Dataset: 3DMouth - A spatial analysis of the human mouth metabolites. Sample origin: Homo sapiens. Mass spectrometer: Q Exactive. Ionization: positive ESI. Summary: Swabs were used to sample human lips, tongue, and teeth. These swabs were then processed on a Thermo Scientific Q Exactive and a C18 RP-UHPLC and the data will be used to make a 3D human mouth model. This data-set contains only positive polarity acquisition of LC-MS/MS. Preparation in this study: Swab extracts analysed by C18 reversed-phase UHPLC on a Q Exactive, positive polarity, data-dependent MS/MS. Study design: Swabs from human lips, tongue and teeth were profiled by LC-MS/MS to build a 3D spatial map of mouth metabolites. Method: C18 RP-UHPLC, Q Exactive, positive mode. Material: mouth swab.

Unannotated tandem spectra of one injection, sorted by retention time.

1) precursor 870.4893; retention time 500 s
87.0445 : 48 / 89.0602 : 128 / 91.0578 : 63 / 95.0163 : 42 / 103.0757 : 999 / 104.0789 : 46 / 115.0756 : 40 / 117.0912 : 47 / 133.0858 : 76 / 147.0471 : 83 / 147.1014 : 250 / 225.0426 : 332 / 226.0430 : 56 / 227.0217 : 54 / 237.0789 : 40 / 870.4886 : 45

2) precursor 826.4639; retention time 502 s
87.0445 : 44 / 89.0602 : 116 / 91.0578 : 62 / 95.0163 : 43 / 103.0757 : 999 / 104.0790 : 52 / 133.0859 : 66 / 147.0471 : 99 / 147.1015 : 261 / 225.0426 : 302 / 226.0429 : 53 / 227.0216 : 46 / 237.0788 : 46 / 826.4625 : 45

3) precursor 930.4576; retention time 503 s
89.0602 : 162 / 91.0578 : 474 / 103.0757 : 751 / 117.0912 : 43 / 133.0859 : 91 / 147.1014 : 206 / 268.9778 : 100 / 285.0093 : 476 / 286.0094 : 126 / 303.0198 : 89 / 355.0694 : 999 / 356.0700 : 338 / 357.0676 : 112 / 373.0799 : 178 / 374.0806 : 59 / 930.4457 : 41

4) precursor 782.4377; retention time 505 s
87.0446 : 40 / 89.0601 : 91 / 91.0578 : 59 / 103.0757 : 999 / 104.0789 : 50 / 133.0858 : 50 / 147.0471 : 99 / 147.1014 : 243 / 191.0732 : 44 / 225.0426 : 303 / 226.0428 : 56 / 227.0214 : 51 / 237.0788 : 65 / 782.4382 : 53

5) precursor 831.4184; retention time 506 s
89.0602 : 67 / 95.0163 : 37 / 103.0757 : 611 / 104.0790 : 38 / 133.0859 : 37 / 147.0471 : 48 / 147.1015 : 144 / 225.0427 : 25 / 299.0618 : 28 / 831.4194 : 999

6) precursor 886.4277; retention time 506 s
89.0602 : 141 / 91.0578 : 472 / 103.0757 : 713 / 133.0859 : 92 / 147.1014 : 199 / 268.9778 : 92 / 285.0093 : 501 / 286.0096 : 107 / 303.0198 : 98 / 355.0695 : 999 / 356.0699 : 350 / 357.0677 : 112 / 373.0801 : 159 / 374.0807 : 61 / 886.4288 : 49

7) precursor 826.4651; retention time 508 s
87.0446 : 44 / 89.0602 : 122 / 91.0578 : 75 / 103.0757 : 999 / 104.0791 : 47 / 115.0756 : 42 / 117.0912 : 45 / 133.0860 : 70 / 147.0472 : 98 / 147.1015 : 293 / 191.0734 : 41 / 225.0427 : 289 / 226.0430 : 56 / 227.0221 : 45 / 237.0789 : 51 / 309.2785 : 76 / 826.4631 : 55

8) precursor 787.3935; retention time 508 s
87.0445 : 11 / 89.0602 : 34 / 91.0579 : 10 / 95.0163 : 14 / 103.0757 : 245 / 104.0790 : 15 / 133.0860 : 19 / 147.0472 : 18 / 147.1015 : 61 / 155.0700 : 19 / 787.3932 : 999

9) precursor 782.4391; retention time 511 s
89.0601 : 87 / 91.0578 : 82 / 103.0756 : 999 / 104.0790 : 48 / 133.0859 : 53 / 147.0470 : 102 / 147.1014 : 234 / 191.0730 : 41 / 225.0426 : 300 / 226.0430 : 53 / 227.0220 : 42 / 237.0787 : 65 / 782.4368 : 51

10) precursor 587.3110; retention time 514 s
89.0602 : 95 / 91.0577 : 77 / 95.0163 : 86 / 103.0757 : 999 / 104.0802 : 44 / 133.0858 : 52 / 147.0471 : 116 / 147.1014 : 150 / 195.0504 : 46 / 223.0669 : 41 / 225.0463 : 105 / 237.0831 : 254 / 238.0837 : 54 / 249.0794 : 68 / 255.0897 : 42 / 309.2782 : 112 / 359.0272 : 45

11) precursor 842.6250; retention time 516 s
89.0601 : 148 / 91.0578 : 159 / 95.0163 : 54 / 103.0757 : 999 / 104.0790 : 57 / 133.0858 : 77 / 147.0469 : 53 / 147.1014 : 234 / 155.0697 : 46 / 225.0424 : 95 / 285.0091 : 134 / 309.2782 : 730 / 310.2815 : 160 / 355.0694 : 233 / 356.0695 : 80 / 357.0670 : 45

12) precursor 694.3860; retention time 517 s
89.0601 : 51 / 91.0578 : 45 / 103.0756 : 999 / 104.0789 : 48 / 147.0470 : 100 / 147.1014 : 259 / 191.0731 : 43 / 207.0865 : 42 / 225.0426 : 267 / 226.0428 : 47 / 237.0787 : 106 / 255.0893 : 50 / 694.3850 : 52

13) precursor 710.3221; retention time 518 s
89.0601 : 89 / 91.0578 : 472 / 103.0756 : 471 / 133.0858 : 57 / 147.1013 : 130 / 268.9776 : 82 / 285.0092 : 463 / 286.0094 : 117 / 303.0196 : 91 / 309.2781 : 230 / 310.2814 : 51 / 355.0694 : 999 / 356.0697 : 385 / 357.0677 : 123 / 373.0799 : 167 / 374.0805 : 68

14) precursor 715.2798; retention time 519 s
89.0601 : 46 / 91.0578 : 26 / 95.0163 : 21 / 103.0756 : 258 / 104.0792 : 13 / 133.0876 : 21 / 147.0490 : 25 / 147.1014 : 58 / 225.0425 : 14 / 299.0664 : 11 / 359.0718 : 26 / 715.2819 : 999

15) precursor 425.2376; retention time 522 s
103.0757 : 999 / 104.0802 : 51 / 147.1016 : 131 / 163.0626 : 63 / 167.0555 : 88 / 181.0709 : 236 / 207.0868 : 145 / 225.0463 : 40

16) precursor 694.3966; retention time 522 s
89.0602 : 130 / 91.0579 : 170 / 95.0173 : 78 / 103.0757 : 999 / 104.0790 : 45 / 133.0859 : 78 / 147.0470 : 112 / 147.1014 : 228 / 225.0426 : 367 / 226.0429 : 72 / 227.0250 : 61 / 237.0788 : 48 / 285.0092 : 67 / 309.2782 : 280 / 310.2818 : 108 / 355.0694 : 80 / 356.0695 : 62 / 357.0679 : 53

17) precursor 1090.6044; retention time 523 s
89.0602 : 43 / 103.0757 : 999 / 104.0802 : 45 / 147.0490 : 49 / 147.1014 : 248 / 181.0710 : 47 / 207.0866 : 46 / 237.0829 : 53 / 299.0613 : 109

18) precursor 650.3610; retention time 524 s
89.0601 : 82 / 91.0578 : 144 / 103.0756 : 999 / 104.0801 : 55 / 133.0858 : 54 / 147.0469 : 51 / 147.1014 : 256 / 207.0865 : 61 / 225.0425 : 278 / 226.0432 : 51 / 237.0788 : 106 / 255.0894 : 46 / 285.0092 : 46 / 309.2782 : 263 / 310.2816 : 106 / 355.0692 : 55 / 356.0697 : 69 / 357.0672 : 47

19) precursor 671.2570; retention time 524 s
89.0601 : 42 / 91.0578 : 26 / 95.0163 : 29 / 103.0757 : 246 / 104.0803 : 13 / 133.0860 : 24 / 145.0695 : 12 / 147.0470 : 29 / 147.1014 : 49 / 189.0971 : 10 / 195.0526 : 10 / 225.0430 : 17 / 299.0665 : 12 / 309.2784 : 15 / 359.0719 : 12 / 389.2151 : 23 / 671.2559 : 999

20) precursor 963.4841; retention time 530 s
87.0446 : 39 / 89.0602 : 87 / 95.0174 : 61 / 103.0757 : 863 / 104.0790 : 54 / 133.0878 : 54 / 147.0472 : 64 / 147.1014 : 190 / 155.0700 : 40 / 225.0464 : 48 / 963.4792 : 999

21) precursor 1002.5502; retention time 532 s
89.0602 : 46 / 103.0757 : 999 / 104.0802 : 57 / 147.0471 : 47 / 147.1015 : 233 / 225.0428 : 41 / 237.0790 : 40 / 299.0614 : 122

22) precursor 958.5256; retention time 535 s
89.0602 : 59 / 103.0757 : 999 / 104.0790 : 51 / 147.0470 : 50 / 147.1014 : 223 / 225.0427 : 44 / 237.0787 : 42 / 299.0616 : 109

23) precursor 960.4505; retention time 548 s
89.0602 : 154 / 91.0578 : 386 / 95.0163 : 54 / 103.0757 : 999 / 104.0789 : 54 / 133.0858 : 83 / 147.0469 : 54 / 147.1014 : 234 / 149.0448 : 50 / 167.0553 : 212 / 225.0425 : 74 / 342.9958 : 86 / 359.0279 : 981 / 360.0284 : 317 / 361.0260 : 97 / 429.0880 : 449 / 430.0891 : 197 / 431.0862 : 66

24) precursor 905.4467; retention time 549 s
89.0601 : 84 / 95.0163 : 47 / 103.0756 : 691 / 104.0789 : 40 / 133.0858 : 42 / 147.0471 : 47 / 147.1013 : 142 / 225.0425 : 34 / 905.4391 : 999

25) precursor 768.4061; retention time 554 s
89.0601 : 53 / 103.0756 : 999 / 104.0789 : 46 / 147.0470 : 77 / 147.1014 : 262 / 167.0552 : 123 / 225.0425 : 50 / 237.0788 : 65 / 299.0612 : 132 / 311.0974 : 42

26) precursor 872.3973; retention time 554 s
89.0602 : 126 / 91.0578 : 445 / 103.0757 : 859 / 104.0789 : 51 / 133.0858 : 82 / 147.0471 : 56 / 147.1014 : 202 / 149.0447 : 59 / 167.0552 : 235 / 225.0425 : 71 / 341.0164 : 49 / 342.9964 : 94 / 359.0279 : 999 / 360.0284 : 316 / 361.0255 : 102 / 429.0881 : 517 / 430.0885 : 229 / 431.0862 : 80

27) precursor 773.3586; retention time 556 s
87.0445 : 16 / 89.0601 : 39 / 91.0578 : 21 / 95.0163 : 27 / 103.0756 : 354 / 104.0790 : 23 / 133.0858 : 22 / 147.0470 : 31 / 147.1013 : 73 / 167.0549 : 14 / 225.0422 : 15 / 491.2827 : 31 / 773.3593 : 999

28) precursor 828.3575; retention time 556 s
89.0601 : 126 / 91.0578 : 405 / 103.0756 : 802 / 133.0858 : 64 / 147.0471 : 51 / 147.1013 : 198 / 149.0445 : 60 / 167.0553 : 226 / 225.0426 : 70 / 341.0165 : 56 / 342.9959 : 101 / 359.0278 : 999 / 360.0282 : 333 / 361.0262 : 107 / 429.0882 : 519 / 430.0886 : 231 / 431.0858 : 84 / 447.0985 : 42

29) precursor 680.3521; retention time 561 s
103.0757 : 999 / 104.0789 : 50 / 147.1014 : 333 / 167.0553 : 104 / 181.0709 : 46 / 207.0865 : 75 / 225.0427 : 56 / 237.0790 : 96 / 299.0612 : 99 / 311.0972 : 76

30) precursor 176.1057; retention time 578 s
82.0531 : 346 / 83.0609 : 46 / 93.0451 : 80 / 94.0529 : 177 / 95.0608 : 222 / 108.0685 : 94 / 110.0716 : 59 / 120.0557 : 62 / 122.0714 : 63 / 134.0712 : 562 / 135.0790 : 999 / 136.0741 : 74 / 136.0860 : 136 / 137.0821 : 63 / 149.0818 : 57 / 153.0894 : 87 / 161.0819 : 88 / 176.1057 : 665

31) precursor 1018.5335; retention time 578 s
87.0454 : 47 / 89.0602 : 97 / 91.0578 : 72 / 95.0173 : 41 / 103.0757 : 999 / 104.0790 : 42 / 115.0769 : 41 / 133.0876 : 60 / 147.0471 : 90 / 147.1015 : 229 / 167.0554 : 78 / 191.0733 : 42 / 225.0427 : 47 / 239.0947 : 174 / 299.0612 : 109

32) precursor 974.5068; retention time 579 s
87.0445 : 42 / 89.0611 : 96 / 91.0578 : 66 / 95.0163 : 48 / 103.0757 : 999 / 104.0802 : 50 / 117.0912 : 43 / 133.0859 : 55 / 147.0471 : 93 / 147.1014 : 224 / 167.0552 : 81 / 225.0425 : 46 / 239.0947 : 173 / 299.0613 : 100

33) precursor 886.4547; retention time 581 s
89.0602 : 85 / 91.0579 : 55 / 95.0163 : 47 / 103.0757 : 999 / 104.0802 : 54 / 133.0876 : 46 / 147.0490 : 94 / 147.1014 : 210 / 167.0552 : 66 / 191.0762 : 42 / 225.0425 : 53 / 239.0947 : 138 / 299.0612 : 79

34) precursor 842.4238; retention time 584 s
89.0602 : 63 / 91.0578 : 50 / 95.0163 : 41 / 103.0757 : 999 / 104.0790 : 45 / 147.0471 : 90 / 147.1014 : 247 / 167.0553 : 67 / 225.0428 : 49 / 237.0788 : 61 / 239.0947 : 121 / 299.0614 : 101

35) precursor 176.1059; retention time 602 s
82.0531 : 322 / 83.0609 : 42 / 93.0452 : 71 / 94.0530 : 164 / 95.0608 : 222 / 108.0684 : 95 / 110.0715 : 49 / 120.0557 : 64 / 122.0714 : 57 / 134.0713 : 513 / 135.0791 : 999 / 136.0742 : 73 / 136.0859 : 131 / 137.0821 : 51 / 149.0822 : 43 / 153.0894 : 84 / 161.0820 : 86 / 176.1057 : 608

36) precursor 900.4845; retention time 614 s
87.0446 : 47 / 89.0602 : 109 / 91.0578 : 58 / 95.0174 : 69 / 103.0757 : 999 / 104.0791 : 58 / 133.0860 : 67 / 147.0490 : 63 / 147.1035 : 186 / 225.0425 : 49 / 299.0613 : 56

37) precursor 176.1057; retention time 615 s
82.0530 : 331 / 93.0451 : 80 / 94.0529 : 157 / 95.0608 : 208 / 108.0684 : 86 / 110.0714 : 44 / 120.0556 : 62 / 122.0713 : 53 / 134.0712 : 538 / 135.0790 : 999 / 136.0741 : 67 / 136.0857 : 121 / 137.0819 : 48 / 149.0821 : 53 / 153.0894 : 80 / 161.0818 : 83 / 176.1056 : 654

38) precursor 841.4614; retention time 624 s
89.0602 : 119 / 91.0578 : 61 / 95.0174 : 81 / 103.0757 : 999 / 104.0803 : 43 / 133.0876 : 77 / 147.0471 : 70 / 147.1015 : 193 / 225.0464 : 56 / 299.0621 : 49

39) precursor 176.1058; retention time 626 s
82.0531 : 263 / 93.0452 : 77 / 94.0530 : 150 / 95.0608 : 186 / 108.0684 : 84 / 110.0716 : 42 / 120.0558 : 52 / 122.0714 : 57 / 134.0713 : 508 / 135.0791 : 999 / 136.0742 : 58 / 136.0857 : 115 / 137.0821 : 53 / 149.0823 : 40 / 153.0895 : 79 / 161.0820 : 75 / 176.1057 : 590

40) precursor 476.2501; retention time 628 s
111.0454 : 102 / 155.0701 : 756 / 173.0836 : 154 / 200.2402 : 999 / 201.2433 : 232 / 217.1102 : 135 / 389.1885 : 50 / 433.2069 : 448 / 434.2188 : 135

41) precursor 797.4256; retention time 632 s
87.0455 : 41 / 89.0602 : 144 / 91.0579 : 67 / 95.0164 : 80 / 103.0757 : 999 / 104.0791 : 45 / 133.0877 : 74 / 147.0471 : 83 / 147.1015 : 199 / 225.0428 : 59 / 299.0612 : 40

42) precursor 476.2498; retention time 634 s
90.9781 : 44 / 111.0452 : 106 / 155.0723 : 810 / 156.0755 : 41 / 173.0833 : 224 / 200.2369 : 999 / 201.2435 : 173 / 217.1108 : 138 / 389.1854 : 65 / 433.2060 : 558 / 434.2173 : 145

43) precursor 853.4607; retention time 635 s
87.0456 : 41 / 89.0602 : 141 / 91.0587 : 50 / 95.0173 : 60 / 103.0757 : 999 / 104.0791 : 60 / 133.0861 : 67 / 147.0492 : 84 / 147.1035 : 174 / 225.0433 : 57

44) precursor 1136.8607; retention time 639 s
95.0860 : 41 / 103.0757 : 188 / 309.2784 : 999 / 310.2818 : 200

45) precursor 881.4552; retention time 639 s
87.0446 : 42 / 89.0602 : 112 / 91.0578 : 70 / 95.0174 : 91 / 103.0757 : 999 / 104.0791 : 56 / 133.0862 : 56 / 147.0492 : 79 / 147.1034 : 192 / 225.0464 : 61 / 299.0623 : 49

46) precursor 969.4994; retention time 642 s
87.0445 : 42 / 89.0611 : 113 / 91.0579 : 47 / 95.0174 : 69 / 103.0757 : 999 / 104.0791 : 65 / 133.0877 : 47 / 147.0491 : 58 / 147.1014 : 200 / 225.0462 : 47 / 299.0620 : 44

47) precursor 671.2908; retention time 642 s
89.0610 : 53 / 90.9782 : 14 / 98.8690 : 10 / 103.0757 : 142 / 133.0872 : 14 / 147.1025 : 32 / 200.2398 : 14 / 225.0466 : 13 / 249.3006 : 13 / 255.2350 : 53 / 283.2664 : 29 / 390.6577 : 15 / 622.5850 : 14 / 671.2879 : 999

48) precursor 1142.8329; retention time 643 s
89.0611 : 115 / 103.0757 : 975 / 133.0873 : 70 / 147.1017 : 200 / 1142.8326 : 999

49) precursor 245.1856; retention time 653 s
114.0915 : 899 / 115.0949 : 79 / 117.9597 : 51 / 118.9676 : 89 / 124.0870 : 999 / 158.1175 : 190 / 198.2213 : 66 / 212.8791 : 56 / 230.8897 : 81 / 235.8951 : 159 / 240.8741 : 90 / 245.1856 : 580

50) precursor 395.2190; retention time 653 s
116.9734 : 413 / 116.9861 : 194 / 158.9973 : 228 / 173.0132 : 519 / 174.9899 : 887 / 176.9878 : 209 / 177.0079 : 453 / 181.0552 : 191 / 189.0054 : 951 / 191.0035 : 210 / 203.0240 : 280 / 313.1721 : 227 / 331.1779 : 919 / 332.1877 : 252 / 333.1796 : 299 / 349.1881 : 999 / 351.1857 : 308 / 367.1991 : 426

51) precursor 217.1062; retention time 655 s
83.0496 : 154 / 89.0610 : 94 / 101.0601 : 165 / 111.0443 : 584 / 117.9597 : 54 / 126.1280 : 55 / 127.0755 : 54 / 129.0546 : 249 / 135.9263 : 132 / 153.9368 : 546 / 155.0701 : 999 / 156.0735 : 99 / 171.9499 : 94 / 172.1330 : 131 / 173.0807 : 802 / 174.0845 : 75 / 199.0961 : 96 / 217.1099 : 850

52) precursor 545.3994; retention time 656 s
200.2370 : 999 / 201.2402 : 148 / 270.3149 : 305 / 271.3188 : 67

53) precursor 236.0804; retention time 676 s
84.9612 : 54 / 111.0456 : 55 / 113.9651 : 69 / 131.9759 : 51 / 155.0700 : 217 / 155.9769 : 59 / 163.0276 : 100 / 169.9327 : 272 / 173.0809 : 80 / 183.9147 : 174 / 201.9225 : 244 / 203.9413 : 229 / 213.9223 : 999 / 214.0891 : 95 / 214.9261 : 60 / 219.9362 : 103 / 231.9330 : 181 / 236.0842 : 279

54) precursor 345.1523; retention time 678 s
114.0925 : 57 / 155.0721 : 234 / 172.1079 : 49 / 173.0824 : 92 / 217.1095 : 49 / 226.8970 : 43 / 253.8839 : 57 / 322.8675 : 53 / 345.1511 : 999

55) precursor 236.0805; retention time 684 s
111.0455 : 43 / 155.0702 : 197 / 163.0299 : 65 / 169.9326 : 244 / 173.0832 : 51 / 183.9149 : 133 / 185.9305 : 65 / 193.0997 : 51 / 201.9227 : 224 / 203.9382 : 237 / 213.9225 : 999 / 214.9228 : 77 / 219.9328 : 92 / 231.9367 : 180 / 236.0802 : 197

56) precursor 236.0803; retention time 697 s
155.0702 : 150 / 163.0278 : 67 / 169.9326 : 235 / 173.0831 : 61 / 183.9148 : 139 / 185.9302 : 48 / 201.9224 : 276 / 203.9383 : 209 / 213.9224 : 999 / 214.0858 : 64 / 214.9234 : 64 / 219.9331 : 87 / 231.9329 : 201 / 236.0808 : 176

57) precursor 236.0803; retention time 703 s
111.0457 : 54 / 155.0703 : 210 / 163.0299 : 73 / 169.9327 : 222 / 173.0833 : 71 / 181.0645 : 42 / 183.9120 : 172 / 185.9303 : 59 / 201.9255 : 190 / 203.9385 : 158 / 213.9224 : 999 / 214.0884 : 42 / 214.9263 : 72 / 219.9368 : 74 / 231.9329 : 182 / 236.0802 : 220

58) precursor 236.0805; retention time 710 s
155.0703 : 207 / 163.0302 : 63 / 169.9328 : 236 / 173.0808 : 90 / 183.9121 : 183 / 185.9308 : 57 / 193.1000 : 52 / 201.9257 : 188 / 203.9413 : 191 / 213.9224 : 999 / 214.0880 : 41 / 214.9261 : 57 / 219.9330 : 79 / 231.9331 : 187 / 236.0803 : 247

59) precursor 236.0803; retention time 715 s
111.0455 : 49 / 129.0562 : 41 / 155.0703 : 192 / 163.0280 : 89 / 169.9328 : 272 / 173.0809 : 96 / 177.0569 : 42 / 183.9122 : 156 / 185.9303 : 61 / 193.0995 : 43 / 201.9256 : 222 / 203.9414 : 209 / 213.9224 : 999 / 214.0891 : 70 / 214.9259 : 80 / 219.9335 : 104 / 231.9327 : 187 / 236.0841 : 250

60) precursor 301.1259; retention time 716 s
84.9607 : 32 / 213.9077 : 53 / 224.9012 : 64 / 251.8890 : 177 / 301.1254 : 999
